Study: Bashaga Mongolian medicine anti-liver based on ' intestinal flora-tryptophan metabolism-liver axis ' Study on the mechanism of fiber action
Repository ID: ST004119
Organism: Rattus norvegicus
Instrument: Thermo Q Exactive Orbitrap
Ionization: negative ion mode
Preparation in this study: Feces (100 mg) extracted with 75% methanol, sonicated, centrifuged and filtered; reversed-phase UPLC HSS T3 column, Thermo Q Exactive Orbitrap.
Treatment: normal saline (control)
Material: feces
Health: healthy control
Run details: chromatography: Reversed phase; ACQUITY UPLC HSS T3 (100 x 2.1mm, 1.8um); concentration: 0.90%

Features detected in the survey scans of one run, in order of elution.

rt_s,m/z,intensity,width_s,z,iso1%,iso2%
587,398.113,1.6e5,7,-,-,-
587,440.056,1.2e5,7,-,-,-
587,329.028,6.9e4,26,-,-,-
587,152.886,6.5e4,24,-,-,-
587,260.916,5.1e4,70,-,-,-
587,182.899,3.5e4,26,-,-,-
587,161.010,2.4e4,13,-,-,-
587,331.025,1.4e4,15,-,-,-
587,479.868,1.3e4,30,-,-,-
589,339.215,2.7e5,9,-,-,-
589,607.458,2.6e5,11,1,37,-
589,146.923,1.7e5,186,-,-,-
589,192.928,1.5e5,103,-,-,-
589,438.059,1.2e5,9,-,-,-
589,371.153,8.9e4,13,-,-,-
589,393.138,8.5e4,11,-,-,-
589,461.328,8.0e4,9,-,-,-
589,512.305,5.5e4,13,-,-,-
589,639.483,5.5e4,13,-,-,-
589,521.294,4.5e4,17,-,-,-
589,134.899,4.5e4,32,-,-,-
589,629.439,4.0e4,19,-,-,-
589,444.312,3.4e4,9,-,-,-
589,102.932,3.4e4,34,-,-,-
589,297.923,2.3e4,55,-,-,-
589,154.036,1.5e4,17,-,-,-
589,142.995,1.4e4,21,-,-,-
589,142.040,1.2e4,15,-,-,-
591,469.332,2.0e5,6,-,-,-
591,609.473,1.7e5,9,1,47,-
591,394.891,8.1e4,71,-,-,-
591,194.924,6.7e4,77,-,-,-
591,535.400,6.0e4,30,-,-,-
591,407.257,5.7e4,36,-,-,-
591,535.349,5.2e4,13,-,-,-
591,353.231,4.7e4,13,-,-,-
591,328.052,3.9e4,30,-,-,-
591,603.426,3.9e4,64,-,-,-
591,345.894,3.5e4,32,-,-,-
591,410.860,2.5e4,53,-,-,-
591,224.803,2.4e4,24,-,-,-
591,199.890,2.2e4,51,-,-,-
591,190.858,1.3e4,22,-,-,-
591,134.936,1.2e4,13,-,-,-
593,473.327,4.1e5,9,1,40,-
593,514.111,3.3e5,9,-,-,-
593,516.108,3.3e5,9,-,-,-
593,518.105,8.9e4,9,-,-,-
593,326.903,8.1e4,96,-,-,-
593,553.120,7.9e4,6,-,-,-
593,563.297,6.0e4,43,-,-,-
593,115.915,5.9e4,9,-,-,-
595,235.820,2.9e4,22,-,-,-
595,193.815,2.1e4,13,-,-,-
595,340.860,1.1e4,21,-,-,-
597,346.101,2.4e5,11,-,-,-
597,339.127,1.7e5,9,-,-,-
597,412.105,1.5e5,11,-,-,-
597,348.098,7.8e4,13,-,-,-
597,325.133,4.9e4,13,-,-,-
597,363.910,3.7e4,51,-,-,-
597,330.899,3.5e4,27,-,-,-
597,148.938,3.1e4,15,-,-,-
597,365.237,2.8e4,15,-,-,-
597,403.852,2.7e4,15,-,-,-
597,177.091,2.2e4,27,-,-,-
597,375.831,2.1e4,23,-,-,-
600,129.975,2.9e5,52,-,-,-
600,473.364,9.7e4,13,-,-,-
600,327.290,8.4e4,15,-,-,-
600,368.129,5.3e4,13,-,-,-
600,415.322,5.2e4,11,-,-,-
600,219.845,4.0e4,23,-,-,-
600,523.309,3.4e4,23,-,-,-
600,494.789,3.1e4,21,-,-,-
600,229.935,2.4e4,19,-,-,-
600,362.784,1.4e4,15,-,-,-
600,390.871,1.2e4,15,-,-,-
600,391.897,1.2e4,9,-,-,-
602,499.310,1.6e5,23,1,29,-
602,565.359,9.9e4,10,-,-,-
602,163.896,9.0e4,27,-,-,-
602,479.284,7.6e4,34,-,-,-
602,338.270,6.2e4,13,-,-,-
602,519.279,5.0e4,17,-,-,-
602,200.851,3.6e4,57,-,-,-
602,208.824,3.5e4,19,-,-,-
602,347.223,3.2e4,13,-,-,-
602,244.849,2.7e4,21,-,-,-
602,762.532,2.7e4,25,-,-,-
602,426.828,2.6e4,60,-,-,-
602,130.040,2.6e4,29,-,-,-
602,431.897,2.5e4,23,-,-,-
602,221.842,2.2e4,17,-,-,-
602,220.872,1.5e4,27,-,-,-
602,189.931,1.4e4,15,-,-,-
604,174.863,4.3e4,71,-,-,-
604,384.766,2.9e4,17,-,-,-
604,352.906,2.9e4,12,-,-,-
604,386.862,2.6e4,19,-,-,-
606,431.317,1.0e5,17,1,27,-
606,146.922,9.3e4,14,-,-,-
606,378.301,7.7e4,8,-,-,-
606,482.303,6.8e4,21,-,-,-
606,413.881,6.1e4,51,-,-,-
606,163.913,5.9e4,127,-,-,-
606,165.893,3.3e4,14,-,-,-
606,219.872,3.3e4,32,-,-,-
606,286.841,3.2e4,19,-,-,-
606,237.839,2.6e4,42,-,-,-
606,382.900,2.5e4,32,-,-,-
606,157.011,2.5e4,25,-,-,-
606,236.949,2.0e4,19,-,-,-
606,121.903,1.2e4,14,-,-,-
606,233.856,1.2e4,15,-,-,-
608,705.530,2.2e5,8,1,54,-
608,209.918,1.0e5,96,-,-,-
608,211.914,4.7e4,36,-,-,-
608,115.952,3.3e4,30,-,-,-
610,456.161,1.7e5,6,-,-,-
610,512.136,1.5e5,8,-,-,-
610,257.846,8.0e4,32,-,-,-
610,115.915,7.5e4,12,-,-,-
610,378.754,3.6e4,25,-,-,-
610,341.824,2.9e4,25,-,-,-
610,481.869,2.8e4,10,-,-,-
610,244.004,2.5e4,23,-,-,-
612,433.332,2.7e5,11,-,-,-
612,571.289,2.5e5,29,1,32,-
612,481.299,2.1e5,23,-,-,-
612,507.273,7.9e4,19,-,-,-
612,235.844,6.2e4,42,-,-,-
612,338.761,5.7e4,21,-,-,-
612,215.001,4.5e4,34,-,-,-
612,391.801,3.2e4,12,-,-,-
612,348.813,1.6e4,21,-,-,-
614,256.846,3.3e5,36,-,-,-
614,382.145,3.0e5,9,-,-,-
614,491.247,2.8e5,9,-,-,-
614,427.298,2.3e5,9,-,-,-
614,284.841,2.0e5,32,-,-,-
614,372.116,1.4e5,9,-,-,-
614,214.859,7.6e4,34,-,-,-
614,316.779,7.0e4,25,-,-,-
614,238.835,6.6e4,23,-,-,-
614,189.850,5.1e4,49,-,-,-
614,698.910,4.8e4,21,-,-,-
614,214.953,3.5e4,21,-,-,-
614,294.831,3.4e4,25,-,-,-
614,426.801,3.3e4,9,-,-,-
614,131.070,3.0e4,30,-,-,-
614,291.876,3.0e4,36,-,-,-
616,116.924,1.3e5,11,-,-,-
616,438.120,1.2e5,9,-,-,-
616,306.823,5.6e4,29,-,-,-
616,342.873,5.1e4,53,-,-,-
616,257.857,5.1e4,38,-,-,-
616,286.884,5.0e4,21,-,-,-
616,676.489,4.4e4,13,-,-,-
616,202.857,4.2e4,19,-,-,-
616,521.056,4.1e4,17,-,-,-
616,293.212,4.0e4,9,-,-,-
616,321.220,3.1e4,17,-,-,-
616,384.908,3.0e4,13,-,-,-
616,264.857,1.4e4,19,-,-,-
618,285.243,1.4e5,11,-,-,-
618,218.852,5.5e4,27,-,-,-
618,142.995,1.8e4,21,-,-,-
618,222.002,1.6e4,17,-,-,-
620,163.111,3.5e5,9,-,-,-
620,699.320,1.7e5,11,-,-,-
620,285.841,6.0e4,13,-,-,-
620,561.364,5.2e4,15,-,-,-
620,145.049,4.8e4,13,-,-,-
620,525.325,4.4e4,13,-,-,-
620,149.009,2.1e4,13,-,-,-
620,348.963,2.1e4,17,-,-,-
620,224.803,1.7e4,17,-,-,-
620,196.025,1.4e4,21,-,-,-
623,118.926,3.9e5,36,-,-,-
623,432.161,2.7e5,11,-,-,-
623,422.132,2.2e5,6,-,-,-
623,495.279,7.8e4,24,-,-,-
623,134.888,7.5e4,11,-,-,-
623,718.293,5.5e4,9,-,-,-
623,587.431,5.0e4,38,-,-,-
623,123.901,4.5e4,27,-,-,-
623,215.993,2.3e4,34,-,-,-
623,123.008,2.0e4,36,-,-,-
625,197.807,2.0e5,13,-,-,-
625,118.898,1.8e5,15,-,-,-
625,419.153,1.5e5,9,-,-,-
625,195.810,1.4e5,13,-,-,-
625,507.314,1.2e5,21,-,-,-
625,134.888,9.2e4,17,-,-,-
625,389.306,8.6e4,9,-,-,-
625,321.043,8.2e4,19,-,-,-
625,424.128,7.1e4,9,-,-,-
625,265.057,4.7e4,26,-,-,-
625,115.887,3.2e4,24,-,-,-
